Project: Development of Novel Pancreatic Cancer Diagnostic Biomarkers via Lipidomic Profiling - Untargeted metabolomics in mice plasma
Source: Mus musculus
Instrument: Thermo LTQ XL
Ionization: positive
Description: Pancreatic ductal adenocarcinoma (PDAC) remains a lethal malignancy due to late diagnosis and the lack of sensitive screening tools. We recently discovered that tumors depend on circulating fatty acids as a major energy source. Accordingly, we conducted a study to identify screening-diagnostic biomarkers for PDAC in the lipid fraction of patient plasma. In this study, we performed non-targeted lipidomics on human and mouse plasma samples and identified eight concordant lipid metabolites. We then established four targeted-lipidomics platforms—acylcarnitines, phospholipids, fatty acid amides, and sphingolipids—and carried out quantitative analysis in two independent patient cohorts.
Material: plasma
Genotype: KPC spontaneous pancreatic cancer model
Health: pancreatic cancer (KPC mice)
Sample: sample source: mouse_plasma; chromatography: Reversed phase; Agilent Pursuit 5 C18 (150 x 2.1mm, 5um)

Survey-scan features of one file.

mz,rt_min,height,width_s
279.158,9.91,1.5e6,538
104.106,9.91,6.9e5,3
536.574,10.10,3.5e6,16
601.546,10.17,7.7e5,5
259.212,10.22,1.2e6,6
259.201,10.29,1.2e6,12
393.296,10.29,5.8e5,4
259.281,10.36,8.1e5,12
259.189,10.39,1.3e6,4
115.014,10.57,4.9e5,6
259.281,10.58,8.9e5,18
461.354,10.78,4.9e5,5
115.014,10.87,4.9e5,4
104.106,10.94,6.8e5,4
383.814,10.95,6.8e5,16
461.353,11.20,7.4e5,69
272.293,11.23,4.5e5,5
391.282,11.28,8.8e5,537
115.014,11.52,5.4e5,43
259.189,11.84,1.4e6,404
719.571,11.85,6.6e5,21
629.577,11.89,1.0e6,14
369.350,11.90,1.2e6,37
209.051,12.23,1.2e6,546
393.296,12.40,6.9e5,186
282.174,12.47,5.0e5,14
226.950,12.54,5.3e5,10
226.950,12.77,4.7e5,8
171.098,12.94,6.3e5,170
226.950,13.09,4.8e5,13
282.174,13.23,5.7e5,45
226.950,13.28,5.6e5,7
533.524,13.53,6.7e6,16
171.098,13.53,5.8e5,4
696.574,13.67,1.3e6,40
695.571,13.71,2.6e6,38
369.350,13.71,3.8e6,41
115.014,14.37,7.4e5,334
171.098,14.38,7.2e5,132
158.963,14.57,4.9e5,4
83.046,14.59,6.5e5,5
158.963,14.73,5.1e5,7
365.301,14.87,1.0e6,364
414.267,14.87,5.3e5,8
282.174,14.96,5.7e5,81
413.264,14.96,2.0e6,463
83.046,14.97,6.1e5,13
158.963,15.09,5.9e5,32
302.143,15.10,1.3e6,464
414.267,15.10,4.8e5,11
83.046,15.13,6.7e5,8
301.140,15.14,7.6e6,481
393.296,15.31,7.5e5,116
185.092,15.61,1.4e6,430
369.349,15.87,6.4e6,47
671.571,15.87,5.1e6,47
171.098,15.91,5.8e5,10
561.555,16.14,1.3e6,20
143.045,16.14,1.2e6,438
171.098,16.30,6.1e5,65
393.295,16.31,6.7e5,67
282.174,16.59,5.2e5,7
309.202,16.73,9.5e5,485
281.171,16.85,3.8e6,480
365.301,16.85,9.3e5,90
83.046,16.99,6.5e5,9
195.035,17.32,7.3e5,22
466.531,17.40,5.4e5,9
171.098,17.51,4.1e5,18
362.924,17.55,5.2e5,11
83.046,17.58,1.1e6,15
134.117,17.58,5.5e5,12
226.950,17.59,3.3e6,14
158.963,17.59,2.2e6,14
90.976,17.59,1.2e6,13
294.938,17.59,6.6e5,14
118.122,17.59,4.4e5,13
220.934,17.67,5.7e5,6
288.920,17.67,4.3e5,3
152.946,17.71,6.7e5,12
145.016,17.77,6.8e6,10
161.065,17.77,8.7e5,7
177.043,17.77,7.4e5,11
205.074,17.78,6.0e6,10
189.096,17.78,3.8e6,7
129.039,17.78,9.4e5,6
191.022,17.78,7.7e5,11
274.974,17.78,5.5e5,5
191.071,17.78,5.2e5,3
163.027,17.78,5.2e5,5
185.092,17.85,3.7e5,39
143.045,17.85,3.1e5,24
149.022,17.93,4.2e5,35
121.122,18.10,1.3e7,49
115.417,18.12,3.0e5,4
288.289,18.20,2.2e5,3
115.420,18.28,2.7e5,3
149.041,18.43,3.6e5,6
146.061,18.51,2.6e5,3
177.042,18.60,2.2e5,7
149.036,18.76,4.9e5,4
191.022,18.98,2.5e5,16
149.035,19.13,5.0e5,20
171.098,19.15,2.9e5,92
191.022,19.22,2.4e5,4
149.034,19.29,5.0e5,7
191.021,19.53,2.3e5,2
205.085,19.67,2.5e5,5
171.098,19.92,2.7e5,11
